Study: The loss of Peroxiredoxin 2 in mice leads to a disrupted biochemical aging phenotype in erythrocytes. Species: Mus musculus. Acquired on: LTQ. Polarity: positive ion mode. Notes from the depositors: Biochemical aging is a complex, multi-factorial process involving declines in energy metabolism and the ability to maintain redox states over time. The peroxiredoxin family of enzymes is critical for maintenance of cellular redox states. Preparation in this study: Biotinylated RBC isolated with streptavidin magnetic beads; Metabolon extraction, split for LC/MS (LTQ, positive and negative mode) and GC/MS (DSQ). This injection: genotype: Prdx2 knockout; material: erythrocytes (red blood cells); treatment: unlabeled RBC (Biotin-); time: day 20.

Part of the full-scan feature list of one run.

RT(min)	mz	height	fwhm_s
5.27	439.4	9.2e4	6
5.27	422.5	9.2e4	3
5.27	856.6	8.6e4	3
5.28	329.8	6.0e5	2
5.28	852.5	1.5e5	2
5.28	857.5	1.3e5	4
5.28	752.8	1.3e5	2
5.28	335.2	1.2e5	2
5.28	313.0	1.2e5	2
5.28	747.3	1.2e5	3
5.28	450.0	7.1e4	9
5.29	435.7	4.3e5	3
5.29	863.1	2.5e5	3
5.29	477.9	2.3e5	5
5.29	424.1	1.0e5	5
5.29	439.9	9.8e4	3
5.29	419.1	1.3e6	4
5.29	435.2	5.0e5	3
5.29	859.0	4.9e5	4
5.29	279.1	4.1e5	3
5.29	411.4	1.2e5	8
5.29	301.2	9.7e4	4
5.29	338.0	9.7e4	3
5.29	433.3	8.4e4	5
5.29	835.9	8.2e4	8
5.29	718.9	7.8e4	4
5.29	829.4	7.5e4	5
5.29	833.5	6.9e4	5
5.30	441.3	3.3e5	6
5.30	853.3	3.0e5	4
5.30	434.2	1.3e5	3
5.30	713.0	7.0e4	3
5.31	399.2	2.2e5	2
5.32	274.2	8.7e4	2
5.33	727.5	7.7e4	5
5.34	376.1	1.3e5	2
5.34	292.1	8.6e4	2
5.35	411.9	1.1e5	9
5.36	290.1	2.2e5	2
5.36	550.7	1.8e5	1
